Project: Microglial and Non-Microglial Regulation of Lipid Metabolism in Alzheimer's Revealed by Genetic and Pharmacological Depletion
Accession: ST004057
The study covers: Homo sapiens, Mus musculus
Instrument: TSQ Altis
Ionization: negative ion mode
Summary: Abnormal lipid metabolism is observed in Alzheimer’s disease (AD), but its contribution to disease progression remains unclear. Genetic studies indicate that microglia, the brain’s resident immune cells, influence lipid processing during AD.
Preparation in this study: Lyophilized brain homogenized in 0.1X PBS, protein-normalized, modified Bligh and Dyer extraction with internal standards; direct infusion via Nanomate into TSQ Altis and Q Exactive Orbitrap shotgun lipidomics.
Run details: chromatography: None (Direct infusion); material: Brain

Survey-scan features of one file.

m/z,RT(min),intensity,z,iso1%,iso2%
820.1,0.40,3.9e4,1,84,-
640.1,0.40,3.7e4,-,-,-
692.1,0.40,3.7e4,-,-,-
643.1,0.40,3.6e4,-,-,-
910.0,0.40,3.4e4,1,46,-
827.2,0.40,3.1e4,-,-,-
828.7,0.40,3.0e4,-,-,-
665.9,0.40,2.8e4,-,-,-
896.7,0.40,2.8e4,-,-,-
913.8,0.40,2.4e4,-,-,-
951.0,0.40,2.4e4,-,-,-
978.0,0.40,2.3e4,-,-,-
971.1,0.40,2.0e4,-,-,-
935.5,0.40,2.0e4,-,-,-
937.0,0.40,1.4e4,-,-,-
822.3,0.41,6.5e4,-,-,-
732.1,0.41,6.0e4,1,56,-
718.9,0.41,5.4e4,-,-,-
782.2,0.41,5.0e4,-,-,-
848.5,0.41,4.4e4,-,-,-
847.0,0.41,4.2e4,-,-,-
644.1,0.41,4.0e4,-,-,-
711.4,0.41,4.0e4,-,-,-
707.7,0.41,3.7e4,-,-,-
892.4,0.41,3.6e4,-,-,-
800.5,0.41,3.6e4,-,-,-
704.6,0.41,3.4e4,-,-,-
626.1,0.41,3.2e4,-,-,-
891.6,0.41,3.2e4,-,-,-
931.0,0.41,3.1e4,-,-,-
853.6,0.41,2.7e4,-,-,-
951.9,0.41,2.6e4,-,-,-
956.9,0.41,2.3e4,-,-,-
944.0,0.41,1.9e4,-,-,-
917.2,0.41,1.2e4,-,-,-
889.6,0.43,4.5e4,1,71,-
844.8,0.43,4.1e4,-,-,-
680.4,0.43,3.6e4,-,-,-
880.5,0.43,3.6e4,-,-,-
963.6,0.43,3.5e4,-,-,-
660.9,0.43,3.5e4,-,-,-
620.2,0.43,3.4e4,-,-,-
632.0,0.43,3.4e4,-,-,-
664.1,0.43,3.3e4,-,-,-
990.7,0.43,2.7e4,-,-,-
882.8,0.43,2.7e4,-,-,-
928.9,0.43,2.6e4,-,-,-
936.5,0.43,2.4e4,-,-,-
856.1,0.43,2.0e4,-,-,-
975.3,0.43,1.3e4,-,-,-
862.6,0.44,4.9e4,-,-,-
866.5,0.44,4.3e4,-,-,-
681.1,0.44,4.2e4,-,-,-
654.0,0.44,4.1e4,-,-,-
879.6,0.44,4.0e4,-,-,-
614.1,0.44,3.9e4,-,-,-
847.7,0.44,3.8e4,-,-,-
735.5,0.44,3.6e4,-,-,-
857.4,0.44,3.1e4,-,-,-
868.2,0.44,2.8e4,-,-,-
914.7,0.44,2.6e4,-,-,-
967.9,0.44,2.1e4,-,-,-
936.1,0.44,1.6e4,-,-,-
703.0,0.45,5.9e4,-,-,-
863.6,0.45,5.4e4,-,-,-
708.1,0.45,5.2e4,-,-,-
612.2,0.45,4.4e4,-,-,-
812.2,0.45,4.3e4,-,-,-
660.0,0.45,4.0e4,-,-,-
893.1,0.45,4.0e4,-,-,-
909.4,0.45,3.9e4,-,-,-
660.6,0.45,3.8e4,-,-,-
657.3,0.45,3.6e4,-,-,-
906.4,0.45,3.4e4,-,-,-
828.4,0.45,3.4e4,-,-,-
789.0,0.45,3.2e4,-,-,-
877.2,0.45,3.2e4,-,-,-
677.8,0.45,3.1e4,-,-,-
932.7,0.45,3.1e4,1,89,-
920.6,0.45,2.9e4,-,-,-
919.4,0.45,2.9e4,-,-,-
894.8,0.45,2.6e4,-,-,-
924.8,0.45,2.5e4,-,-,-
945.5,0.45,2.3e4,-,-,-
942.7,0.45,2.0e4,-,-,-
965.3,0.45,1.7e4,-,-,-
630.3,0.47,4.9e4,-,-,-
785.3,0.47,4.9e4,-,-,-
741.2,0.47,4.8e4,-,-,-
852.4,0.47,4.8e4,-,-,-
720.3,0.47,4.8e4,-,-,-
690.8,0.47,4.7e4,-,-,-
606.0,0.47,4.4e4,-,-,-
880.2,0.47,3.9e4,-,-,-
914.3,0.47,3.9e4,-,-,-
616.7,0.47,3.7e4,-,-,-
827.5,0.47,3.6e4,-,-,-
875.8,0.47,3.3e4,-,-,-
857.8,0.47,2.9e4,-,-,-
851.5,0.47,2.8e4,-,-,-
639.6,0.47,2.7e4,-,-,-
962.3,0.47,2.5e4,-,-,-
916.6,0.47,2.4e4,-,-,-
981.4,0.47,2.3e4,-,-,-
930.5,0.47,2.3e4,-,-,-
937.3,0.47,2.3e4,-,-,-
805.6,0.47,2.3e4,-,-,-
896.3,0.47,2.1e4,-,-,-
947.2,0.47,2.1e4,-,-,-
901.8,0.47,2.0e4,-,-,-
793.5,0.48,7.3e4,-,-,-
675.7,0.48,5.3e4,-,-,-
614.7,0.48,5.1e4,-,-,-
719.3,0.48,4.7e4,-,-,-
811.5,0.48,4.6e4,-,-,-
624.7,0.48,4.3e4,-,-,-
946.5,0.48,3.9e4,-,-,-
813.3,0.48,3.7e4,-,-,-
860.9,0.48,3.7e4,-,-,-
643.5,0.48,3.3e4,-,-,-
623.5,0.48,3.2e4,-,-,-
900.3,0.48,2.5e4,-,-,-
983.3,0.48,2.2e4,-,-,-
988.4,0.48,2.0e4,-,-,-
700.1,0.49,6.3e4,-,-,-
739.4,0.49,6.3e4,1,75,-
865.5,0.49,5.1e4,1,71,-
615.2,0.49,4.6e4,-,-,-
642.6,0.49,4.3e4,-,-,-
605.2,0.49,3.5e4,-,-,-
654.6,0.49,3.1e4,-,-,-
876.6,0.49,3.0e4,-,-,-
975.5,0.49,3.0e4,1,78,-
878.2,0.49,2.8e4,-,-,-
964.0,0.49,2.8e4,-,-,-
918.5,0.49,2.6e4,-,-,-
635.5,0.49,2.2e4,-,-,-
984.7,0.49,1.7e4,-,-,-
754.5,0.51,8.7e4,-,-,-
600.4,0.51,6.9e4,-,-,-
711.2,0.51,5.8e4,-,-,-
784.8,0.51,5.7e4,1,59,-
798.0,0.51,5.2e4,-,-,-
805.3,0.51,4.9e4,-,-,-
734.4,0.51,4.7e4,-,-,-
613.1,0.51,4.0e4,-,-,-
682.5,0.51,3.8e4,-,-,-
667.2,0.51,3.8e4,-,-,-
648.0,0.51,3.7e4,-,-,-
924.1,0.51,3.7e4,1,61,-
978.8,0.51,3.6e4,-,-,-
911.7,0.51,3.3e4,-,-,-
629.7,0.51,3.1e4,-,-,-
861.5,0.51,3.0e4,-,-,-
921.9,0.51,3.0e4,1,78,-
958.4,0.51,3.0e4,1,67,-
696.0,0.51,2.9e4,-,-,-
916.3,0.51,2.6e4,-,-,-
955.4,0.51,2.4e4,-,-,-
991.7,0.51,2.2e4,-,-,-
619.0,0.52,6.4e4,-,-,-
628.1,0.52,6.1e4,-,-,-
799.6,0.52,5.0e4,1,80,-
830.5,0.52,4.5e4,-,-,-
818.2,0.52,3.7e4,-,-,-
891.0,0.52,3.5e4,-,-,-
934.3,0.52,3.3e4,1,57,-
932.3,0.52,2.7e4,-,-,-
987.6,0.52,2.7e4,-,-,-
699.6,0.53,5.9e4,-,-,-
652.8,0.53,5.2e4,-,-,-
682.1,0.53,3.7e4,-,-,-
896.9,0.53,3.5e4,-,-,-
672.7,0.53,3.5e4,-,-,-
941.5,0.53,3.2e4,-,-,-
866.2,0.53,3.0e4,-,-,-
862.2,0.53,2.7e4,-,-,-
927.0,0.53,2.7e4,-,-,-
870.4,0.53,2.6e4,-,-,-
853.2,0.53,2.5e4,-,-,-
879.3,0.53,2.4e4,-,-,-
993.9,0.53,2.3e4,-,-,-
946.2,0.53,2.3e4,-,-,-
867.7,0.53,1.7e4,-,-,-
722.4,0.55,1.1e5,-,-,-
701.9,0.55,6.4e4,-,-,-
665.1,0.55,4.8e4,-,-,-
759.4,0.55,4.6e4,-,-,-
837.6,0.55,4.2e4,-,-,-
619.4,0.55,4.1e4,-,-,-
633.9,0.55,4.0e4,-,-,-
664.4,0.55,3.8e4,-,-,-
644.6,0.55,3.8e4,-,-,-
807.2,0.55,3.5e4,-,-,-
931.4,0.55,3.3e4,1,79,-
895.6,0.55,3.2e4,-,-,-
868.8,0.55,2.9e4,-,-,-
917.6,0.55,2.8e4,-,-,-
696.3,0.55,2.8e4,-,-,-
974.7,0.55,2.0e4,-,-,-
